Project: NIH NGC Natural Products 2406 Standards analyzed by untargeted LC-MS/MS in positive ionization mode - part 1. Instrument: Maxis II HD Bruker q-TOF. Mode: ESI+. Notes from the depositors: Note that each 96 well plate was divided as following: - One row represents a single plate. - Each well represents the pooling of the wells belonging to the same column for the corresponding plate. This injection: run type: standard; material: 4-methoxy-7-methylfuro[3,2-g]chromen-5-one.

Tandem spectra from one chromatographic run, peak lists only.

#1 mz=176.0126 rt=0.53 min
79.0228 7
86.0057 25
86.9959 14
87.0652 4
94.9898 5
95.0109 100
96.0005 6
104.0168 48
107.0083 6
116.0075 15
116.0973 4
116.9982 7
125.0150 20
126.0115 5
146.0072 8

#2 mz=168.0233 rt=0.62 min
79.0221 10
88.0133 11
91.9868 14
92.9944 11
94.1053 10
100.0032 60
100.1221 20
101.0033 23
102.0000 73
102.9725 10
108.0191 100
109.0092 37
110.0135 19
111.9967 12
117.0218 10
130.9602 11
133.9888 11
138.0242 38
138.9843 29
140.0009 18
141.0004 13
155.0203 12

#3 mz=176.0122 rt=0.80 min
77.0019 11
86.0061 45
95.0119 100
96.0054 11
104.0170 28
111.0148 4
116.0081 23
125.0135 13
146.0123 7

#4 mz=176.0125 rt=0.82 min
76.9978 11
86.0068 57
86.9907 19
95.0114 100
96.0013 6
104.0169 55
107.0035 12
116.0086 44
125.0112 8
146.0120 7

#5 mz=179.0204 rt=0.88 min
99.0042 13
101.0054 100
140.0127 12
142.9718 6
143.9809 9
157.0152 8
159.0051 27

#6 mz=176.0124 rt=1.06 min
79.0245 6
86.0036 46
86.9927 13
87.9638 4
95.0109 100
96.0057 16
97.9997 7
104.0163 43
108.9965 9
116.0101 17
146.0089 11

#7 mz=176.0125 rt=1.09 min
76.9977 5
79.0254 6
79.0708 7
82.0099 5
85.9678 6
86.0051 32
86.9901 7
95.0088 100
97.0104 6
104.0148 68
105.0106 5
107.0017 6
108.0115 5
108.9973 5
109.9856 5
116.0045 32
118.0315 4
129.0063 5
137.0024 8
146.0079 12

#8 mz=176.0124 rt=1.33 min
76.9973 5
78.9917 4
86.0033 34
86.9955 7
95.0096 100
96.0043 13
102.9482 5
104.0147 28
106.9999 11
108.0136 5
109.9902 4
116.0072 20
116.9886 7
118.9890 5

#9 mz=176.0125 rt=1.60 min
76.9994 12
86.0052 19
86.9944 7
95.0104 100
96.0031 14
98.0035 7
99.0022 4
104.0158 24
107.0025 7
116.0070 29
118.0049 4
125.0131 13
146.0093 9

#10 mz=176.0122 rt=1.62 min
77.9925 17
86.0060 43
86.9948 15
95.0104 100
95.9952 8
100.0050 4
104.0168 52
106.9990 6
116.0065 19
116.1087 4
125.0116 14
137.0055 12
146.0102 13

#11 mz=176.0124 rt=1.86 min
76.9986 7
86.0055 50
86.9929 14
87.9841 4
95.0091 100
97.0039 11
104.0155 45
116.0063 27
125.0111 14
146.0079 5

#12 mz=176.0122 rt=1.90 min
86.0059 67
86.9969 8
95.0097 100
95.9828 5
96.0155 5
104.0149 54
107.0014 9
116.0067 49
120.9631 6
125.0102 14
146.0076 15

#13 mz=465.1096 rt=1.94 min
71.0508 5
153.0189 11
319.0446 100
320.0492 18

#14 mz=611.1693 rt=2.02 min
71.0509 6
85.0269 21
127.0388 5
153.0158 6
163.0634 5
171.0641 5
245.0419 6
273.0285 5
287.0551 100
288.0556 14
303.0506 16
304.0655 5
319.0442 93
320.0487 7

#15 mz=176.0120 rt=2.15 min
77.9728 6
77.9881 6
81.9976 6
86.0031 45
86.9951 14
87.9300 6
87.9972 7
95.0093 100
95.0953 5
97.0004 9
101.0076 5
104.0142 44
109.9861 6
116.0075 36
125.0088 9

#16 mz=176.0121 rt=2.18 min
72.9913 5
76.9992 15
80.0107 5
86.0035 12
87.9958 5
95.0100 100
96.0037 20
97.0138 5
104.0127 22
108.0175 6
116.0070 57
120.0002 5
124.9888 4
125.0120 22
127.0068 6
146.0079 8

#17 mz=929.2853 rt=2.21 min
167.0342 14
209.0446 32
210.0495 5
257.0817 18
285.0757 48
286.0783 7
303.0862 100
304.0876 14
465.1384 23

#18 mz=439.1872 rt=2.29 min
79.0215 100
80.0245 14
107.0471 7
118.9744 7
121.0659 8
135.1191 7
154.0889 8
157.0679 11
159.0764 8
163.0754 14
170.0753 7
174.0675 16
189.0905 14
201.0968 7
207.2269 6
219.1020 40
220.1077 18
227.1056 8
237.1091 7
257.0645 10
317.1092 6
331.1215 7

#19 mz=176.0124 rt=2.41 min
76.9825 10
77.9904 6
86.0046 43
86.9975 11
95.0098 100
96.0038 13
104.0147 38
116.0070 20
125.0129 12
146.0137 6

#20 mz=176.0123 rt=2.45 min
77.0022 9
86.0067 32
86.9933 9
95.0103 100
96.0077 6
102.9535 7
104.0149 40
116.0062 14
117.0067 6
125.0137 18
146.0063 13

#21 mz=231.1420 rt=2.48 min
79.0558 13
91.0549 42
95.0509 5
103.0557 16
104.0614 8
105.0449 10
105.0715 58
106.0740 8
115.0541 8
117.0711 32
118.0759 6
119.0617 6
119.0865 100
120.0893 6
141.0705 5
142.0786 9
157.1003 6

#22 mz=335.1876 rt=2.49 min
93.0711 6
110.9816 8
121.0379 3
143.0889 5
150.9485 5
151.9135 4
153.9665 5
161.0968 4
162.0500 8
173.0953 5
179.9519 8
197.9727 8
215.9849 7
243.1340 3
255.0159 4
257.1577 6
258.1901 4
269.0766 7
317.1697 18
335.1831 100

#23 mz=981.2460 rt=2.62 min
300.0624 20
315.0859 100
316.0896 15
491.1184 43
492.1215 8

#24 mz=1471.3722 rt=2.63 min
300.0631 6
315.0860 100
316.0901 18
491.1183 71
492.1221 16

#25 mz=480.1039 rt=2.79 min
201.0575 6
202.0569 4
235.0154 13
244.0190 100
252.0308 6
259.0433 7
365.0740 8

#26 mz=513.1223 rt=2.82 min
125.0951 1
169.0561 1
213.0535 1
217.0451 1
223.0273 1
238.0219 2
253.0139 21
253.0449 6
253.9747 1
254.0177 4
255.0032 1
261.0834 1
268.0356 10
269.0370 4
283.0609 10
283.1198 1
285.1127 1
295.0771 1
305.9018 1
503.5588 1
506.1372 1
513.1185 100

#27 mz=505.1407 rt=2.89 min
168.0062 8
186.0167 4
300.0630 79
301.0635 9
315.0862 100
316.0920 11

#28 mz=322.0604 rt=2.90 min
121.0293 100
121.9895 14
157.9948 16
166.0257 24
167.0049 15
204.0044 18
211.0063 21
222.9840 14
231.0147 33
234.0210 16
238.0713 25
241.0630 17
244.0378 30
253.0132 16
253.0456 32
255.1587 16
259.0101 35
262.0534 21
285.0424 34
287.0237 18
301.0099 21
310.9849 15

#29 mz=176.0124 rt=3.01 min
86.0051 45
95.0095 100
95.9992 24
102.9546 5
104.0160 18
115.9339 5
116.0065 16
117.0093 6
123.0150 5
125.0111 18

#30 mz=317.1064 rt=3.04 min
84.9618 11
111.0461 19
121.0306 100
122.0319 13
198.9940 4
275.0936 21

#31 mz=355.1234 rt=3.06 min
91.0607 4
141.0213 9
144.0886 4
165.0184 38
166.0215 5
167.0362 4
183.0319 18
213.0545 4
247.0778 5
259.0605 5
267.0809 6
283.0623 84
284.0659 22
294.0471 5
295.0606 18
297.0796 17
307.0585 4
309.0730 8
322.0791 10
337.1078 18
338.1105 4
355.1207 100

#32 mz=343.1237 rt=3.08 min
151.0381 4
167.0363 7
181.0501 5
227.0701 5
229.0884 5
240.2369 4
242.0564 10
252.0758 5
257.0818 4
269.0865 6
281.0782 5
284.0661 17
285.0737 21
297.0829 3
298.0894 7
299.0929 14
300.1017 3
312.0631 9
313.0658 11
327.0865 55
328.0923 30
343.1193 100

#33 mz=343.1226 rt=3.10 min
95.0917 3
109.1032 4
183.1773 5
213.1267 4
229.0889 4
239.8554 4
240.2334 52
242.0569 4
252.0887 4
267.0670 5
269.0823 3
284.0702 7
285.0816 21
286.0754 12
299.0772 5
312.0568 12
313.0711 18
314.0750 3
327.0901 54
328.0640 5
328.0942 14
343.1180 100

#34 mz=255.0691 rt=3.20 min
95.0100 1
103.0185 2
103.0558 3
104.0599 1
105.0392 5
116.0090 1
129.0078 1
129.0358 4
135.0083 1
137.0077 1
139.0506 1
146.0099 1
146.1087 1
147.0405 1
153.0198 14
171.0323 2
179.0638 1
181.0679 1
209.0596 2
231.0657 1
238.0591 1
255.0661 100

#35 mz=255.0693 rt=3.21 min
77.0405 1
95.0465 1
97.0302 1
103.0566 6
105.0374 5
129.0358 2
132.9628 1
139.0553 1
147.0436 2
152.9896 2
153.0208 23
153.0680 2
154.0257 2
169.1754 1
181.0691 1
185.0653 1
213.0542 3
255.0665 100

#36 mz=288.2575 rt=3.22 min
70.0666 12
88.0782 14
106.0885 14
227.2027 100
228.2098 10
288.2571 26

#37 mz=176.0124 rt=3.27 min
76.9997 13
77.9885 6
79.0237 5
86.0047 30
87.9963 6
95.0110 100
95.9995 12
97.0068 8
104.0161 27
116.0080 34
117.0080 5
117.9825 5
118.0040 7
125.0113 13
134.0170 6
146.0113 20
170.9693 8

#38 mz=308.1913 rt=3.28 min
105.0707 39
115.0584 8
117.0699 12
128.0621 19
129.0684 10
131.0874 10
141.0714 16
142.0797 12
143.0874 12
145.1009 11
156.0889 11
157.1013 35
158.1098 20
159.1199 11
170.1139 8
171.0798 13
185.1352 59
213.1276 34
231.1390 55
291.0749 10
291.1612 100
292.1650 22

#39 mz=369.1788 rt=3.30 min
79.0226 53
93.0717 9
105.0707 13
119.0842 10
129.0742 9
142.0819 14
143.0874 11
147.0441 9
155.0846 11
157.1008 25
159.1202 12
170.1144 10
171.0876 14
185.1346 56
186.1354 10
198.0980 13
203.0359 62
213.1286 45
231.1398 34
232.1480 11
291.1621 100
292.1662 10

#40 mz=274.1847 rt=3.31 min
91.0565 4
119.0870 3
129.0710 3
131.0896 4
142.0789 6
143.0860 14
155.0883 5
157.1021 7
158.0955 4
167.0903 4
170.1066 4
184.1149 7
185.1346 7
198.1286 11
213.1283 7
226.1273 8
228.1358 5
241.1490 7
256.1719 48
257.1766 5
259.1590 4
274.1824 100

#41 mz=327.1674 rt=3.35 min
79.0226 100
79.0554 15
81.0179 5
93.0354 10
93.0666 8
99.9305 8
105.0446 20
105.0693 6
106.0479 7
116.0653 7
119.0552 10
119.0877 11
123.0871 8
125.0650 8
128.0626 6
132.0976 8
141.0651 9
143.0883 6
145.1021 5
155.1024 9
195.0007 6
205.9034 8

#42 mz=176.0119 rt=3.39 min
77.0001 15
77.9902 6
86.0057 26
86.1081 7
86.9958 12
95.0093 100
95.0421 4
96.0042 7
104.0134 11
107.0015 10
107.9923 7
109.9910 8
116.0065 23
125.0103 9

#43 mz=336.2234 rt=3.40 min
71.9587 16
91.0548 38
92.0589 20
103.0540 18
103.0745 27
105.0465 15
115.0552 60
116.0616 31
117.0690 21
128.0645 100
129.0708 79
141.0702 30
142.0764 23
152.0579 18
153.0643 26
154.0766 19
155.0590 17
155.0827 25
165.0684 43
179.0614 22
215.9838 17
259.0924 23

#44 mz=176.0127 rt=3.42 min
85.9621 5
86.0044 31
86.9917 6
94.8900 5
95.0098 100
104.0148 24
116.0062 24
125.0123 7

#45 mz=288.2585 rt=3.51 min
70.0716 21
71.0672 16
88.0750 67
93.0700 7
95.0841 18
106.0855 100
107.0927 17
157.0996 7
226.2173 13
227.1991 43
242.0463 5
270.2427 39

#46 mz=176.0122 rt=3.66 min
77.0019 15
86.0050 28
87.0129 5
95.0095 100
95.0333 4
96.0024 11
97.0099 8
104.0153 15
116.0078 23

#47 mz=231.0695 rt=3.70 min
120.0187 6
120.0848 5
132.0556 7
160.0516 15
176.0065 10
187.0395 9
192.0439 5
216.0433 100
217.0451 12
231.0659 27

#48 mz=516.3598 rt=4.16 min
85.1035 14
87.0449 38
89.0616 13
91.0546 26
103.0402 90
105.0444 13
105.0732 13
121.0650 68
131.0712 36
133.0863 18
135.0829 42
147.0789 17
149.0970 19
163.1111 16
165.0926 35
191.0918 14
241.1422 64
247.2058 49
291.2325 36
335.2590 15
373.1826 100
499.3235 14

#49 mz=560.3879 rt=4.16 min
71.0875 14
87.0429 20
89.0618 15
103.0397 100
119.0829 9
121.0648 33
131.0706 9
133.0879 10
135.0810 9
149.0948 17
165.0919 14
175.0979 39
191.0924 12
247.2006 20
248.2104 11
259.2076 11
285.1753 21
291.2308 50
335.2587 10
411.3102 9
417.2173 50
543.3485 19

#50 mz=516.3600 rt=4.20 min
85.0660 25
103.0247 39
103.0411 95
105.0475 23
109.0649 20
119.0470 23
121.0665 100
122.0681 27
135.0807 52
147.0644 59
163.1106 42
165.0261 31
175.0984 22
231.0673 21
241.1419 40
247.2068 50
291.2534 23
309.1652 18
373.1616 20
373.1945 55
499.3352 40
516.3576 32

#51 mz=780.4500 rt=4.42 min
85.0668 17
109.0304 15
127.0387 8
211.0977 100
212.0999 10
295.1550 47
499.2964 12
500.2956 6

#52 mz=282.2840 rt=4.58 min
83.0736 9
83.0856 11
86.0576 11
92.0603 10
93.0688 28
97.0660 17
100.0763 9
105.0461 10
119.0636 10
122.1024 13
128.1070 17
135.1191 62
136.1205 11
149.1389 15
170.1524 21
180.1718 12
191.1864 17
212.2144 10
240.2681 33
247.2403 25
265.2556 20
282.2818 100

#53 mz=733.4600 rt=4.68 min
267.1192 4
457.2917 7
657.4262 4
701.4210 100
702.4249 37
703.4269 5

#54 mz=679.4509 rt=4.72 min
81.0697 8
107.0863 13
109.0628 7
109.0999 12
121.1050 9
123.0793 7
125.0959 63
127.0764 7
135.1178 11
139.0752 7
149.0961 43
167.1074 25
183.1402 8
209.1174 13
247.1672 10
265.1802 54
293.2188 10
417.2994 19
435.3120 100
436.3143 19
643.4205 17
661.4361 12

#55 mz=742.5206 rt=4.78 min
107.0880 47
109.0651 29
121.1020 28
123.0796 43
125.0962 84
149.0968 38
153.0907 36
161.1346 24
167.1065 55
171.1050 50
309.2800 45
310.2852 69
367.2482 50
449.3249 38
479.3427 57
658.4170 24
661.4351 57
662.4308 31
675.4460 100
676.4474 51
693.4536 88
694.4651 67

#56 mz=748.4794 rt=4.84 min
671.4519 7
672.4551 5
715.4384 100
716.4406 62
717.4432 14

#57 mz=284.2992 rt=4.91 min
105.0696 10
152.0227 11
282.5607 9
284.2956 100

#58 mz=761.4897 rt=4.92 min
109.0663 5
177.1304 4
209.1126 4
229.1481 4
285.9394 4
291.1654 5
499.2963 6
563.4911 5
675.4481 11
683.4651 9
699.4759 5
701.4566 9
713.4263 5
719.4590 14
727.4418 22
728.4223 5
731.4214 9
743.4774 9
745.4462 100
746.4426 18

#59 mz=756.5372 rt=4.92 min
105.0700 16
107.0862 24
121.1042 19
125.0981 100
135.0818 30
149.0963 25
153.0939 69
167.1067 22
171.0998 15
230.1624 17
247.1712 29
251.1618 16
265.1754 17
319.2292 28
477.3268 21
531.3297 16
655.4149 25
673.4316 16
689.4601 40
690.4583 19
705.4550 58
756.5271 16

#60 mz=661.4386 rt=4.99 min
107.0858 30
121.1030 15
123.0807 40
125.0966 63
135.0814 31
137.0955 15
149.0974 100
150.1010 15
153.0922 43
167.1064 25
171.1034 20
215.1391 14
233.1573 24
251.1634 20
321.2024 18
429.3000 17
447.3136 24
625.4131 38
626.4235 14
643.4210 78
644.4241 23
661.4319 31

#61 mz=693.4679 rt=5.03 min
83.0861 27
93.0698 21
107.0884 39
108.0903 20
121.1012 29
125.0969 60
131.0869 35
141.0928 36
149.0956 61
153.0924 28
167.1067 100
173.0959 21
205.1235 22
265.1817 27
266.1808 22
277.1743 26
435.3079 29
554.5129 64
625.4127 33
643.4235 91
644.4350 46
661.4325 47

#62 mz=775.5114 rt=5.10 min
107.0839 14
125.1005 14
153.0897 17
184.0754 10
193.1240 15
343.2229 10
475.2696 11
533.3378 10
638.4123 9
657.4400 9
673.4417 18
683.4588 20
686.3012 8
695.4055 10
701.4661 24
715.4725 8
727.3622 9
727.4379 100
728.4317 15
745.4444 48
746.4684 14
759.4808 20

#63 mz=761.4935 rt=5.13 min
121.1021 1
139.0790 1
147.0282 1
165.0874 1
251.1299 1
344.0282 1
359.0271 1
363.2188 1
375.2180 1
389.2272 1
409.1919 1
458.3241 1
491.2190 1
559.3489 1
729.4865 16
730.3667 1
730.4928 5
731.4146 1
743.4753 4
744.5053 2
746.0328 1
761.5004 100
